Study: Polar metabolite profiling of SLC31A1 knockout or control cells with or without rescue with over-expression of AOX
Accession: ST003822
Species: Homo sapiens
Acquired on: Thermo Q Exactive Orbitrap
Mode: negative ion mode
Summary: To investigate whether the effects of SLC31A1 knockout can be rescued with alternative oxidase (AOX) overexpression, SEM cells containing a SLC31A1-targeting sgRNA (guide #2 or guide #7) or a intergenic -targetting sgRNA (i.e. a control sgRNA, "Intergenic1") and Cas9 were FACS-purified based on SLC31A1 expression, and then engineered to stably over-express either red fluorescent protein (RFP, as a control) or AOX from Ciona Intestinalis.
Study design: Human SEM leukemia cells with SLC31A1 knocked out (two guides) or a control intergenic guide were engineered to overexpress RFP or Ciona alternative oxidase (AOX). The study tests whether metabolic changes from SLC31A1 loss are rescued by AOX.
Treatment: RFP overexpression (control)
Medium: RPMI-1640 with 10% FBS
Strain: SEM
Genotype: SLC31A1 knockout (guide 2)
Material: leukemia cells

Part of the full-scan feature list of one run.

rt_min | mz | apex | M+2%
9.35 | 146.040 | 3.3e5 | -
9.35 | 363.058 | 3.3e5 | -
9.35 | 377.073 | 2.5e5 | -
9.35 | 98.025 | 2.4e5 | -
9.35 | 151.051 | 2.1e5 | -
9.35 | 367.090 | 1.4e5 | -
9.35 | 428.952 | 1.2e5 | -
9.35 | 226.036 | 1.2e5 | -
9.35 | 325.067 | 1.1e5 | -
9.35 | 365.074 | 9.9e4 | -
9.35 | 503.080 | 9.8e4 | -
9.35 | 439.111 | 9.7e4 | -
9.35 | 232.046 | 9.6e4 | -
9.35 | 408.084 | 8.4e4 | -
9.35 | 519.099 | 8.3e4 | -
9.35 | 315.082 | 8.2e4 | -
9.35 | 609.116 | 7.8e4 | -
9.35 | 490.074 | 7.5e4 | -
9.35 | 288.918 | 7.4e4 | -
9.37 | 344.061 | 2.5e5 | -
9.38 | 102.056 | 9.7e5 | -
9.38 | 218.031 | 5.3e5 | -
9.38 | 74.025 | 5.1e5 | -
9.38 | 104.035 | 3.8e5 | -
9.38 | 141.020 | 3.2e5 | -
9.38 | 405.068 | 3.1e5 | -
9.38 | 451.074 | 1.8e5 | -
9.38 | 142.015 | 1.6e5 | -
9.38 | 163.052 | 1.3e5 | -
9.38 | 229.959 | 1.2e5 | -
9.38 | 419.065 | 1.0e5 | -
9.38 | 394.066 | 9.7e4 | -
9.38 | 143.035 | 9.2e4 | -
9.38 | 294.084 | 7.9e4 | -
9.38 | 319.068 | 7.8e4 | -
9.40 | 273.025 | 2.5e5 | -
9.40 | 426.956 | 1.3e6 | -
9.40 | 152.060 | 8.9e5 | -
9.40 | 201.041 | 3.2e5 | -
9.40 | 309.047 | 2.9e5 | -
9.40 | 265.020 | 2.8e5 | -
9.40 | 168.028 | 2.8e5 | -
9.40 | 229.036 | 2.8e5 | -
9.40 | 203.020 | 2.5e5 | -
9.40 | 349.042 | 2.2e5 | -
9.40 | 183.030 | 1.8e5 | -
9.40 | 181.062 | 1.7e5 | -
9.40 | 276.073 | 1.4e5 | -
9.40 | 135.986 | 1.3e5 | -
9.40 | 185.112 | 1.0e5 | -
9.40 | 309.094 | 1.0e5 | -
9.40 | 313.078 | 9.3e4 | -
9.40 | 382.965 | 8.7e4 | -
9.40 | 463.080 | 7.9e4 | -
9.40 | 242.176 | 7.9e4 | -
9.43 | 278.999 | 2.6e5 | -
9.43 | 130.051 | 2.6e5 | -
9.43 | 153.019 | 2.5e5 | -
9.43 | 177.004 | 2.4e5 | -
9.43 | 227.961 | 2.3e5 | -
9.43 | 381.982 | 2.1e5 | -
9.43 | 171.030 | 2.0e5 | -
9.43 | 200.998 | 1.8e5 | -
9.43 | 114.020 | 1.8e5 | -
9.43 | 123.056 | 1.7e5 | -
9.43 | 256.237 | 1.3e5 | -
9.43 | 366.971 | 1.2e5 | -
9.43 | 322.078 | 1.2e5 | -
9.43 | 114.056 | 1.2e5 | -
9.43 | 350.074 | 1.0e5 | -
9.43 | 248.078 | 8.7e4 | -
9.43 | 402.105 | 8.2e4 | -
9.43 | 225.052 | 7.1e4 | -
9.45 | 214.049 | 1.1e6 | -
9.45 | 534.123 | 7.2e5 | -
9.45 | 335.043 | 7.1e5 | -
9.45 | 319.049 | 3.5e5 | -
9.45 | 257.982 | 3.5e5 | -
9.45 | 261.073 | 3.2e5 | -
9.45 | 175.000 | 3.2e5 | -
9.45 | 390.081 | 2.5e5 | -
9.45 | 381.049 | 1.9e5 | -
9.45 | 183.971 | 1.5e5 | -
9.45 | 273.073 | 1.5e5 | -
9.45 | 337.090 | 1.3e5 | -
9.45 | 185.969 | 1.2e5 | -
9.45 | 166.044 | 1.1e5 | -
9.45 | 154.994 | 1.0e5 | -
9.45 | 156.031 | 9.9e4 | -
9.45 | 162.041 | 8.7e4 | -
9.45 | 401.074 | 8.6e4 | -
9.45 | 521.115 | 8.3e4 | -
9.45 | 458.903 | 7.9e4 | -
9.45 | 259.985 | 7.6e4 | -
9.45 | 262.066 | 7.3e4 | -
9.45 | 258.062 | 7.2e4 | -
9.47 | 358.092 | 1.7e5 | -
9.47 | 303.054 | 1.0e5 | -
9.48 | 100.040 | 2.6e5 | -
9.48 | 154.002 | 1.5e5 | -
9.48 | 84.009 | 9.3e4 | -
9.48 | 185.009 | 9.1e4 | -
9.48 | 231.015 | 8.5e4 | -
9.48 | 237.062 | 8.0e4 | -
9.48 | 465.093 | 7.7e4 | -
9.50 | 401.016 | 2.2e5 | -
9.50 | 283.068 | 1.8e5 | -
9.50 | 201.982 | 1.7e5 | -
9.50 | 197.977 | 1.6e5 | -
9.50 | 291.072 | 1.0e5 | -
9.50 | 536.130 | 9.0e4 | -
9.50 | 297.048 | 8.3e4 | -
9.50 | 230.986 | 7.8e4 | -
9.50 | 539.125 | 7.4e4 | -
9.52 | 329.113 | 1.2e5 | -
9.52 | 168.043 | 1.0e6 | -
9.52 | 78.959 | 7.7e5 | -
9.52 | 205.036 | 3.0e5 | -
9.52 | 154.028 | 2.1e5 | -
9.52 | 862.159 | 1.3e5 | -
9.52 | 350.976 | 8.5e4 | -
9.54 | 550.118 | 5.4e5 | -
9.54 | 228.064 | 1.1e5 | -
9.55 | 251.024 | 2.8e5 | -
9.55 | 152.012 | 2.5e5 | -
9.55 | 95.962 | 2.3e5 | -
9.55 | 242.080 | 1.9e5 | -
9.55 | 154.003 | 1.7e5 | -
9.55 | 118.051 | 1.5e5 | -
9.55 | 381.105 | 1.5e5 | -
9.55 | 113.036 | 1.4e5 | -
9.55 | 161.046 | 1.4e5 | -
9.55 | 733.187 | 1.3e5 | -
9.55 | 227.202 | 1.3e5 | -
9.55 | 280.036 | 1.1e5 | -
9.55 | 90.028 | 1.0e5 | -
9.55 | 196.062 | 8.8e4 | -
9.55 | 568.130 | 8.2e4 | -
9.55 | 338.074 | 8.2e4 | -
9.55 | 409.010 | 7.4e4 | -
9.57 | 374.086 | 5.2e5 | -
9.57 | 307.065 | 8.1e5 | -
9.57 | 137.041 | 7.6e5 | -
9.57 | 132.030 | 4.8e5 | -
9.57 | 122.985 | 3.4e5 | -
9.57 | 218.036 | 2.6e5 | -
9.57 | 72.993 | 2.6e5 | -
9.57 | 137.025 | 1.8e5 | -
9.57 | 289.057 | 1.5e5 | -
9.57 | 167.035 | 1.3e5 | -
9.57 | 112.999 | 1.2e5 | -
9.57 | 193.062 | 1.1e5 | -
9.57 | 156.001 | 1.1e5 | -
9.57 | 150.002 | 1.0e5 | -
9.57 | 297.083 | 9.5e4 | -
9.57 | 154.995 | 8.8e4 | -
9.57 | 95.014 | 8.0e4 | -
9.59 | 686.126 | 4.7e5 | 15
9.59 | 566.115 | 2.2e5 | -
9.60 | 96.009 | 1.8e5 | -
9.60 | 225.065 | 1.6e5 | -
9.60 | 199.171 | 1.3e5 | -
9.60 | 155.035 | 1.2e5 | -
9.60 | 369.069 | 1.0e5 | -
9.60 | 300.050 | 1.0e5 | -
9.60 | 156.996 | 8.5e4 | -
9.60 | 153.946 | 8.1e4 | -
9.60 | 375.089 | 7.8e4 | -
9.60 | 114.056 | 7.6e4 | -
9.60 | 230.986 | 7.2e4 | -
9.62 | 331.049 | 1.7e5 | -
9.62 | 319.079 | 3.2e5 | -
9.62 | 393.068 | 2.3e5 | -
9.62 | 432.081 | 1.8e5 | -
9.62 | 525.037 | 1.5e5 | -
9.62 | 118.999 | 1.4e5 | -
9.62 | 179.046 | 1.3e5 | -
9.62 | 226.084 | 1.1e5 | -
9.62 | 246.062 | 1.0e5 | -
9.62 | 286.051 | 1.0e5 | -
9.62 | 152.035 | 8.7e4 | -
9.64 | 276.045 | 1.6e5 | -
9.64 | 433.083 | 1.6e5 | -
9.65 | 319.031 | 1.1e6 | -
9.65 | 267.072 | 6.3e5 | -
9.65 | 433.080 | 2.0e5 | -
9.65 | 247.094 | 1.8e5 | -
9.65 | 189.041 | 1.7e5 | -
9.65 | 197.977 | 1.7e5 | -
9.65 | 213.002 | 1.4e5 | -
9.65 | 508.056 | 1.4e5 | -
9.65 | 458.040 | 1.4e5 | -
9.65 | 237.125 | 1.3e5 | -
9.65 | 145.051 | 1.1e5 | -
9.65 | 467.084 | 7.3e4 | -
9.67 | 431.077 | 7.8e5 | -
9.67 | 413.066 | 1.1e5 | -
9.67 | 475.067 | 6.5e5 | 37
9.67 | 119.035 | 6.2e5 | -
9.67 | 127.999 | 2.6e5 | -
9.67 | 353.073 | 2.2e5 | -
9.67 | 301.069 | 2.0e5 | -
9.67 | 529.085 | 1.8e5 | -
9.67 | 149.046 | 1.5e5 | -
9.67 | 290.100 | 1.4e5 | -
9.67 | 354.074 | 1.4e5 | -
9.67 | 318.047 | 1.1e5 | -
9.67 | 102.020 | 1.1e5 | -
9.67 | 142.051 | 9.7e4 | -
9.67 | 154.995 | 9.5e4 | -
9.69 | 675.074 | 2.9e5 | 15
9.70 | 291.084 | 6.1e5 | -
9.70 | 335.043 | 5.6e5 | -
9.70 | 249.062 | 5.2e5 | -
9.70 | 88.988 | 4.8e5 | -
9.70 | 274.057 | 3.0e5 | -
9.70 | 495.080 | 2.1e5 | -
9.70 | 487.095 | 1.8e5 | -
9.70 | 334.047 | 1.6e5 | -
9.70 | 469.085 | 1.5e5 | -
9.70 | 140.035 | 1.1e5 | -
9.70 | 405.086 | 9.4e4 | -
9.70 | 107.999 | 8.9e4 | -
9.70 | 465.069 | 8.9e4 | -
9.70 | 360.067 | 7.6e4 | -
9.70 | 154.049 | 7.4e4 | -
9.72 | 221.031 | 3.1e5 | -
9.72 | 343.021 | 2.8e5 | -
9.72 | 546.099 | 1.7e5 | -
9.72 | 523.074 | 1.2e5 | -
9.72 | 193.036 | 1.3e6 | -
9.72 | 395.084 | 3.3e5 | -
9.72 | 189.052 | 3.2e5 | -
9.72 | 166.044 | 1.7e5 | -
9.72 | 584.125 | 1.5e5 | -
9.72 | 300.036 | 1.3e5 | -
9.72 | 457.057 | 1.3e5 | -
9.72 | 405.029 | 1.1e5 | -
9.72 | 307.048 | 1.0e5 | -
9.72 | 129.014 | 9.7e4 | -
9.72 | 125.995 | 9.5e4 | -
9.72 | 382.966 | 8.7e4 | -
9.72 | 172.958 | 8.1e4 | -
9.72 | 319.068 | 7.9e4 | -
9.72 | 143.072 | 7.5e4 | -
9.72 | 191.090 | 7.5e4 | -
9.75 | 71.014 | 7.1e5 | -
9.75 | 219.051 | 6.6e5 | -
9.75 | 217.036 | 3.7e5 | -
9.75 | 136.040 | 2.5e5 | -
9.75 | 337.078 | 2.0e5 | -
9.75 | 197.997 | 1.9e5 | -
9.75 | 429.090 | 1.1e5 | -
9.75 | 150.002 | 8.7e4 | -
9.75 | 268.076 | 8.1e4 | -
9.77 | 275.041 | 1.4e6 | -
9.77 | 381.046 | 1.0e6 | -
9.77 | 359.063 | 3.8e5 | -
9.77 | 411.049 | 1.5e5 | -
9.77 | 377.017 | 1.1e5 | -
9.77 | 427.110 | 8.1e4 | -
9.77 | 390.037 | 4.3e5 | -
9.77 | 193.024 | 3.9e5 | -
9.77 | 130.999 | 3.0e5 | -
9.77 | 147.024 | 2.7e5 | -
9.77 | 336.105 | 1.6e5 | -
9.77 | 207.051 | 1.6e5 | -
9.77 | 248.078 | 1.6e5 | -
9.77 | 511.075 | 1.4e5 | -
9.77 | 382.081 | 1.4e5 | -
9.77 | 446.075 | 1.1e5 | -
9.77 | 102.028 | 1.1e5 | -
9.77 | 411.079 | 9.8e4 | -
9.77 | 94.030 | 9.5e4 | -
9.77 | 142.015 | 9.3e4 | -
9.77 | 504.008 | 9.2e4 | -
9.77 | 433.062 | 8.3e4 | -
9.77 | 317.051 | 8.2e4 | -
9.77 | 190.951 | 7.8e4 | -
9.77 | 294.994 | 7.7e4 | -
9.77 | 447.060 | 7.5e4 | -
9.77 | 197.914 | 7.2e4 | -
9.80 | 210.034 | 6.5e5 | -
9.80 | 78.959 | 5.9e5 | -
9.80 | 112.988 | 5.5e5 | -
9.80 | 228.052 | 5.3e5 | -
9.80 | 229.012 | 2.1e5 | -
9.80 | 191.011 | 1.9e5 | -
9.80 | 197.977 | 1.9e5 | -
9.80 | 598.038 | 1.5e5 | -
9.80 | 115.076 | 1.2e5 | -
9.80 | 423.040 | 1.2e5 | -
9.80 | 116.983 | 1.1e5 | -
9.80 | 441.050 | 1.1e5 | -
9.80 | 114.056 | 9.2e4 | -
9.80 | 112.999 | 7.8e4 | -
9.82 | 83.014 | 1.1e6 | -
9.82 | 346.057 | 1.1e6 | -
9.82 | 175.034 | 1.7e5 | -
9.82 | 930.089 | 1.3e5 | -
9.82 | 271.105 | 1.0e5 | -
9.82 | 143.035 | 9.6e4 | -
9.82 | 609.088 | 8.6e4 | -
9.82 | 164.028 | 7.9e4 | -
9.82 | 227.961 | 7.5e4 | -
9.82 | 364.070 | 7.3e4 | -
9.85 | 408.048 | 1.1e6 | -
9.85 | 365.054 | 8.0e5 | -
9.85 | 347.043 | 6.4e5 | -
9.85 | 134.047 | 6.0e5 | -
9.85 | 853.059 | 4.3e5 | -
9.85 | 73.029 | 4.0e5 | -
9.85 | 425.004 | 3.1e5 | -
9.85 | 290.968 | 2.8e5 | -
9.85 | 443.014 | 2.8e5 | -
9.85 | 481.039 | 2.4e5 | -
9.85 | 353.054 | 2.3e5 | -
9.85 | 364.057 | 2.0e5 | -
9.85 | 100.012 | 1.9e5 | -
9.85 | 211.035 | 1.7e5 | -
9.85 | 303.054 | 1.5e5 | -
9.85 | 380.052 | 1.4e5 | -
9.85 | 96.009 | 1.3e5 | -
9.85 | 103.040 | 1.2e5 | -
9.85 | 423.115 | 1.1e5 | -
9.85 | 120.999 | 1.1e5 | -
9.85 | 448.005 | 1.1e5 | -
9.85 | 158.925 | 1.1e5 | -
9.85 | 115.040 | 1.0e5 | -
9.85 | 439.054 | 9.4e4 | -
9.85 | 350.037 | 8.3e4 | -
9.85 | 231.015 | 8.0e4 | -
9.87 | 323.029 | 1.1e6 | -
9.87 | 245.972 | 8.6e5 | -
9.87 | 447.991 | 4.6e5 | -
9.87 | 88.012 | 3.4e5 | -
9.87 | 318.095 | 2.6e5 | -
9.87 | 152.981 | 2.5e5 | -
9.87 | 466.003 | 2.2e5 | 24
9.87 | 395.027 | 1.8e5 | -
9.87 | 331.031 | 1.4e5 | -
9.87 | 249.026 | 1.3e5 | -
9.87 | 640.031 | 1.3e5 | -
9.87 | 171.103 | 1.2e5 | -
9.87 | 515.056 | 1.1e5 | -
9.87 | 533.065 | 9.7e4 | -
9.87 | 321.066 | 9.6e4 | -
9.87 | 513.091 | 9.5e4 | -
9.87 | 200.974 | 9.0e4 | -
9.87 | 154.981 | 8.9e4 | -
9.87 | 86.033 | 8.7e4 | -
9.87 | 387.058 | 8.6e4 | -
9.87 | 381.544 | 7.7e4 | -
9.87 | 512.089 | 7.5e4 | -
9.87 | 279.036 | 7.2e4 | -
9.89 | 368.010 | 1.3e5 | -
9.89 | 461.025 | 8.8e4 | -
9.90 | 71.014 | 7.3e5 | -
9.90 | 302.534 | 5.1e5 | -
9.90 | 294.050 | 3.7e5 | -
9.90 | 177.041 | 3.2e5 | -
9.90 | 429.059 | 1.5e5 | -
9.90 | 313.045 | 1.5e5 | -
9.90 | 217.016 | 1.3e5 | -
9.90 | 208.047 | 1.1e5 | -
9.90 | 129.056 | 1.0e5 | -
9.90 | 124.994 | 7.8e4 | -
9.90 | 84.009 | 7.7e4 | -
9.90 | 124.040 | 7.6e4 | -
9.90 | 350.976 | 7.5e4 | -
9.92 | 578.961 | 2.0e5 | -
9.92 | 230.067 | 1.1e5 | -
9.92 | 541.085 | 9.4e4 | -
9.92 | 213.002 | 8.1e4 | -
9.92 | 169.008 | 7.6e4 | -
9.92 | 246.975 | 7.6e4 | -
9.92 | 129.059 | 7.3e4 | -
9.94 | 320.063 | 4.5e5 | -
9.95 | 197.996 | 1.9e5 | -
9.95 | 440.999 | 1.8e5 | -
9.95 | 258.039 | 1.5e5 | -
9.95 | 102.020 | 1.2e5 | -
9.95 | 559.098 | 1.0e5 | -
9.95 | 454.572 | 9.7e4 | -
9.95 | 315.036 | 8.2e4 | -
9.95 | 140.983 | 7.9e4 | -
9.95 | 327.048 | 7.3e4 | -
9.97 | 424.043 | 7.1e5 | -
9.97 | 362.042 | 9.1e4 | -
9.97 | 233.011 | 9.7e4 | -
9.97 | 166.055 | 9.3e4 | -
9.97 | 253.050 | 8.1e4 | -
10.00 | 406.032 | 5.8e5 | -
10.00 | 399.042 | 5.3e5 | -
10.00 | 417.053 | 4.6e5 | -
10.00 | 613.144 | 1.6e5 | -
10.00 | 421.025 | 1.2e5 | -
10.00 | 163.051 | 9.5e4 | -
10.00 | 159.030 | 9.4e4 | -
10.00 | 223.025 | 9.0e4 | -
